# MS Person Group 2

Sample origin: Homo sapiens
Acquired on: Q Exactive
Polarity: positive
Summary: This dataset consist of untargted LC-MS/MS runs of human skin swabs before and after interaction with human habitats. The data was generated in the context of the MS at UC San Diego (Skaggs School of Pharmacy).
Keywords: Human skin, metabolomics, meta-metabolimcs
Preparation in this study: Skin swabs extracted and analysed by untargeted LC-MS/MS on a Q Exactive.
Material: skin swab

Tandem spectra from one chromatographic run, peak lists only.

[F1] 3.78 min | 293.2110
79.0549	39
81.0705	68
83.0861	36
93.0704	82
95.0497	54
95.0860	95
97.0653	41
99.0445	87
99.0809	97
105.0702	58
107.0859	87
109.0651	57
109.1015	65
111.0808	50
119.0857	55
121.1014	69
123.0806	62
125.0599	56
125.0962	73
127.1119	66
133.1013	66
135.1169	41
137.0960	48
147.1168	58
149.0961	51
151.1118	77
155.1065	37
159.1169	40
163.1118	41
165.1273	38
209.1172	72
251.1064	74
275.2048	43
277.1845	38
277.2204	100
293.2152	57

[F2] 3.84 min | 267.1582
81.0705	19
85.0653	17
93.0704	25
95.0495	11
95.0860	22
97.0652	16
99.0445	23
99.0809	15
101.0600	10
105.0703	13
107.0859	27
109.0650	21
109.1015	14
111.0807	18
119.0858	14
121.1013	22
123.0806	17
123.1167	10
125.0963	16
131.0855	11
133.1012	12
135.0804	12
135.1167	10
139.1117	10
145.1012	11
147.1166	13
149.0961	18
149.1326	15
163.1118	11
165.1272	11
167.1066	16
191.1064	14
209.1170	27
231.1378	14
249.1479	23
267.1566	100

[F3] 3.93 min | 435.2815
81.0705	3
93.0703	5
95.0496	3
95.0860	4
97.0652	2
99.0445	4
105.0703	2
107.0857	4
109.0651	4
109.1016	3
111.0807	3
119.0855	3
121.0649	3
121.1014	3
123.0806	4
125.0598	3
125.0963	5
127.0757	3
133.1012	3
135.0803	2
137.0963	3
145.1016	3
149.0595	5
149.0979	3
151.1115	2
153.0910	5
165.0906	3
167.0701	5
177.0546	4
181.0494	5
181.0854	3
209.0803	5
293.1407	2
377.2309	5
417.2722	3
435.2774	100

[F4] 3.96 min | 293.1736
81.0705	38
93.0704	46
95.0496	27
95.0860	51
99.0445	63
99.0809	73
105.0703	38
107.0859	61
109.0652	41
109.1016	35
111.0808	27
119.0857	36
121.1014	32
123.0806	46
125.0599	41
125.0963	29
127.0757	23
127.1118	36
131.0857	25
133.1013	42
135.0805	26
135.1168	23
137.0962	27
145.1011	27
147.1168	43
149.0961	41
151.1117	27
155.1066	22
159.1169	26
161.0596	33
173.1325	23
183.1017	22
235.1324	26
275.1685	28
275.2050	37
293.1773	100

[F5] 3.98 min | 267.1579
81.0704	27
85.0654	29
93.0704	31
95.0495	21
95.0860	26
97.0652	18
99.0445	41
99.0809	24
105.0702	17
107.0859	33
109.0288	25
109.0651	23
109.1014	18
111.0443	36
111.0806	17
119.0856	20
121.1014	29
123.0806	24
125.0599	14
125.0961	22
133.1012	18
135.0804	18
137.0962	14
139.1117	15
145.1011	15
149.0961	20
151.1120	15
163.1120	16
167.1065	19
191.1067	23
205.1225	16
209.1172	40
231.1379	27
249.1483	36
249.1849	15
267.1567	100

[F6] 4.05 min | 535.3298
81.0706	4
83.0497	3
83.0861	4
93.0704	4
95.0497	4
95.0861	4
97.0653	3
97.1015	3
99.0445	4
105.0702	3
107.0858	6
109.0651	4
109.1016	4
111.0808	3
121.1011	3
123.0808	4
125.0963	8
133.1011	3
135.0806	4
137.0599	6
137.0956	2
143.1066	2
149.0960	3
151.0748	2
153.0910	3
227.1269	4
251.1253	3
309.1668	4
335.1825	6
379.2103	4
393.2265	3
401.2186	4
419.2426	5
477.2875	4
517.3195	5
535.3278	100

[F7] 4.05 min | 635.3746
79.0548	8
81.0704	12
83.0498	8
89.0601	11
91.0552	7
93.0704	11
95.0496	11
95.0859	11
97.0656	6
97.1020	7
99.0444	8
105.0707	7
107.0858	14
109.0649	11
123.0809	11
125.0960	18
133.0865	7
135.0803	9
143.1074	6
149.0969	7
151.0751	8
153.0909	9
167.0709	6
167.1059	7
181.0507	7
189.1134	9
213.1134	7
227.1274	17
245.1372	9
251.1268	6
309.1689	6
335.1824	8
393.2272	6
419.2429	8
577.3359	7
635.3784	100

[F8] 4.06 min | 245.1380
79.0549	9
81.0704	12
83.0504	5
83.0861	24
93.0703	9
95.0507	4
95.0859	7
97.0655	6
97.1016	73
98.1052	7
105.0713	4
107.0859	23
108.0903	4
109.0663	5
109.1017	10
111.0819	5
115.0757	14
121.1012	6
124.0871	35
125.0962	90
126.0997	10
131.0869	4
135.0806	13
137.0978	4
143.1080	4
145.1032	4
153.0910	8
159.1189	3
163.1136	4
171.1014	15
187.1145	3
189.1121	80
190.1156	11
193.1006	3
227.1308	15
245.1420	100

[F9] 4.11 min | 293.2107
81.0704	51
85.0653	27
93.0704	62
95.0496	72
95.0860	60
99.0445	41
99.0808	52
105.0703	38
107.0859	81
109.0651	37
109.1015	46
111.0807	26
119.0857	45
121.1014	37
123.0807	52
125.0962	44
127.1118	51
131.0855	28
133.1012	45
135.0805	31
135.1168	34
137.0961	32
145.1012	32
147.1168	41
149.0961	50
151.1117	100
155.1066	35
159.1169	29
163.1117	38
165.1273	36
177.1274	27
193.1585	25
209.1171	39
275.2048	54
277.1841	28
277.2202	29

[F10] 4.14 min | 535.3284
81.0705	6
83.0498	3
93.0704	5
95.0496	7
95.0860	6
97.0652	4
97.1015	4
99.0446	6
107.0858	7
109.0652	5
109.1016	6
111.0807	4
119.0858	5
123.0808	5
125.0963	9
133.1012	3
135.0805	4
137.0597	7
149.0959	5
153.0913	5
165.0911	4
184.0733	5
189.1136	3
191.1049	3
227.1271	5
245.1363	3
251.1253	4
309.1685	4
333.2047	3
335.1831	8
379.2099	4
393.2260	5
419.2416	7
477.2856	7
517.3174	5
535.3278	100

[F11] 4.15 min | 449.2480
81.0704	58
83.0496	39
85.0655	33
93.0703	77
95.0496	46
95.0859	72
97.0651	39
99.0446	64
105.0704	40
107.0858	70
109.0652	44
109.1015	62
119.0857	46
121.1013	36
123.0806	62
125.0598	38
125.0962	100
127.0755	32
133.1012	33
135.0806	40
137.0596	42
137.0962	39
139.0517	31
149.0959	35
165.0908	56
189.1142	45
191.1050	52
193.1207	69
227.1273	75
245.1419	56
249.1461	36
335.1815	41
351.2197	52
415.2340	52
431.2404	33
433.2580	41

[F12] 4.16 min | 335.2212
81.0705	34
85.0654	24
93.0703	34
95.0496	21
95.0860	39
99.0445	24
99.0810	20
105.0702	22
107.0859	43
109.0650	28
109.1015	28
111.0807	26
119.0857	26
121.0652	17
121.1014	28
123.0806	25
125.0600	14
125.0963	42
127.1120	17
131.0856	15
133.1013	22
135.0804	23
135.1183	16
145.1010	18
147.1170	19
149.0979	22
151.1119	29
153.0911	20
159.1168	17
167.1068	16
171.1168	15
175.1142	15
179.1064	16
317.2158	20
319.1944	15
335.2249	100

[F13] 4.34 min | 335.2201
81.0705	5
85.0654	3
93.0703	5
95.0497	3
95.0860	6
97.0652	3
97.1025	2
99.0444	3
99.0807	3
105.0703	3
107.0859	6
109.0650	4
109.1015	3
111.0820	3
119.0857	3
121.0650	2
121.1014	3
123.0808	4
125.0962	5
127.0754	4
131.0857	2
133.1012	4
135.0805	3
135.1169	2
137.0963	2
145.1010	3
147.1169	3
149.0960	4
151.1118	4
159.1172	3
161.0962	2
167.1067	2
179.1064	2
317.2152	5
319.1978	2
335.2248	100

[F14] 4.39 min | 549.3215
81.0705	3
83.0498	1
85.0653	1
93.0703	2
95.0496	2
95.0859	3
97.0652	2
97.1015	2
99.0444	3
107.0858	3
109.0651	2
109.1015	2
111.0818	2
119.0856	2
121.1028	2
123.0422	2
123.0808	2
125.0963	5
133.1015	2
135.0804	2
137.0600	2
145.1015	2
149.0962	2
163.1116	2
165.0902	2
167.0697	2
189.1143	2
191.1051	2
227.1308	2
251.1250	4
309.1670	2
333.1727	2
335.1829	4
405.2104	2
517.1862	3
549.3220	100

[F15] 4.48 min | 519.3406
81.0705	7
83.0498	5
83.0862	4
93.0704	8
95.0495	5
95.0861	9
97.0654	4
97.1015	5
99.0445	9
99.0810	4
105.0702	5
107.0859	11
109.0652	6
109.1016	8
111.0808	5
119.0858	6
121.0650	4
121.1015	7
123.0806	6
125.0962	12
127.1119	4
133.1013	6
135.0805	6
137.0959	4
143.1065	4
145.1011	5
149.0960	7
151.1115	4
153.0912	5
155.1061	4
159.1187	4
163.1119	5
227.1277	6
461.2936	5
501.3248	4
519.3358	100

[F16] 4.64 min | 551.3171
81.0704	42
83.0497	25
85.0656	26
89.0604	24
93.0703	44
95.0496	30
95.0861	54
97.1016	26
99.0445	39
105.0701	26
107.0859	60
109.0650	30
109.1015	39
111.0806	23
119.0859	29
121.1013	37
123.0419	26
123.0806	38
125.0961	52
133.1010	30
135.0804	27
137.0963	25
139.0754	22
145.1016	23
149.0959	36
153.0910	27
165.0900	34
171.1381	31
184.0735	28
189.1143	27
191.1052	28
193.1219	25
227.1273	37
249.1465	24
309.1726	26
551.3127	100

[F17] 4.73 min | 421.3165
81.0705	3
93.0703	3
95.0860	4
107.0859	3
109.1015	4
125.0961	3
195.0991	3
293.1903	4
302.1858	6
376.2136	4
376.2592	100
377.2625	30

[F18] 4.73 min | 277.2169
79.0548	31
81.0705	76
91.0546	52
93.0703	73
95.0860	82
97.0653	23
99.0809	37
105.0702	61
107.0858	74
109.0650	33
109.1014	46
111.0807	30
117.0701	29
119.0857	53
121.1014	64
123.0806	29
123.1169	26
125.0962	25
133.1012	48
135.1168	44
137.0962	24
145.1011	35
147.1169	40
149.0233	33
149.0960	30
149.1324	35
151.1119	44
159.1167	25
161.0964	25
161.1322	31
163.1117	38
179.1063	26
233.1355	34
259.2047	24
261.1887	26
277.2202	100

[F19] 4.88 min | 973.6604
268.2632	100
269.2665	19
371.3265	11

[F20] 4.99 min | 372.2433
254.2474	1
268.2633	14
269.2666	5
270.2694	1
356.2115	3
357.2172	2
372.2433	100

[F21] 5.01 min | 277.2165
79.0549	26
81.0705	79
85.0654	20
91.0547	35
93.0704	78
95.0497	24
95.0860	88
97.0653	22
99.0810	28
105.0703	47
107.0859	62
109.0652	36
109.1016	52
111.0809	20
119.0859	39
121.0649	19
121.1014	59
123.0807	21
123.1171	23
125.0978	20
131.0860	23
133.1014	49
135.1170	55
145.1013	27
147.1170	34
149.0235	29
149.0961	28
149.1324	27
151.1117	36
159.1167	22
161.1326	26
163.1119	20
175.1121	20
181.1222	30
261.1851	21
277.2205	100

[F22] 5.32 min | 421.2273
146.9817	17
203.0442	3
221.0547	6
321.1435	14
341.2660	100
342.2693	25
421.2321	41

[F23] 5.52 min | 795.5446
81.0705	1
89.0602	2
93.0703	1
95.0496	1
95.0861	1
107.0859	1
109.0653	1
109.1015	1
119.0855	1
121.1012	1
123.0806	1
125.0962	1
133.0861	1
133.1009	1
135.1171	1
145.1011	1
149.0960	1
184.0734	1
283.2628	1
795.5437	100

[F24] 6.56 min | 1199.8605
115.1132	3
117.0922	3
125.9313	2
169.9341	2
174.1584	4
354.4265	2
369.9042	3
637.7731	2
1199.8562	100

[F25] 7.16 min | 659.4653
87.0452	2
89.0608	3
103.1059	1
115.0762	1
117.0925	5
133.0869	2
173.7984	1
175.1348	1
214.0986	1
233.1760	1
332.3728	1
348.3790	1
419.2642	6
420.2630	3
491.2834	2
492.2821	1
659.4644	100

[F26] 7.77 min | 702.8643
90.9772	39
158.9641	48
226.9301	5
226.9514	100
227.9582	4
294.9388	7
362.9261	17
430.9120	5

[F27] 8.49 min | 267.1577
81.0709	6
84.9608	5
85.0662	4
89.0608	4
93.0708	5
95.0506	4
95.0869	6
97.0661	4
97.1020	5
99.0455	17
109.0657	7
109.1023	5
121.1017	4
123.0816	5
131.0877	4
136.0633	3
149.0973	7
167.1084	5
191.1082	6
197.0148	6
209.1007	4
209.1200	18
215.8973	5
216.8907	53
217.8955	6
220.9086	5
231.1398	8
234.9047	24
243.8916	4
244.8858	92
245.0490	4
245.8904	7
248.9042	4
249.1514	13
267.1566	100

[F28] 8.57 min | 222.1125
89.0610	6
91.0555	12
93.0705	6
95.0503	6
99.0448	5
102.9498	4
107.0867	7
109.0662	5
113.9639	24
114.9492	7
119.0495	30
121.0663	5
121.1024	7
123.0816	5
131.9751	6
132.9599	6
137.9658	17
141.9602	20
149.0246	6
153.9604	6
155.9746	83
156.9825	32
159.9469	6
159.9692	22
163.0411	15
163.1131	4
165.0562	5
165.0921	5
174.9952	17
177.9563	67
178.1249	26
200.0001	4
200.0180	6
200.9722	100
205.1247	6
222.1157	59

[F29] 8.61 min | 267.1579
81.0710	3
83.0503	4
83.0868	3
85.0660	7
93.0711	4
97.0661	4
99.0454	17
111.0819	5
121.1024	4
125.0605	4
133.1027	5
135.0814	5
149.0977	8
152.0583	4
167.1091	9
173.0980	5
188.8982	6
197.0144	4
209.1200	20
213.1295	4
215.0251	4
216.8910	48
220.9083	6
231.1410	7
234.8834	6
234.9010	31
244.8857	65
245.0494	7
245.8883	6
249.1513	14
267.1566	100

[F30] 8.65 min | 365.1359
90.9779	100
112.9738	17
140.8822	20

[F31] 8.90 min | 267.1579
81.0709	7
95.0867	8
96.9139	5
97.1022	5
99.0455	19
101.0610	6
105.0713	6
106.9840	4
107.0868	4
109.0664	6
111.0815	6
121.1023	9
123.0817	5
131.0881	5
139.0757	5
145.1024	6
149.0978	8
149.9341	5
163.1134	5
173.0977	4
189.1288	5
191.1087	7
209.1199	18
210.1228	5
216.8914	55
220.9092	5
231.1412	6
233.1908	4
234.9052	30
244.8857	80
245.8890	7
249.1505	8
263.9563	5
267.1609	100
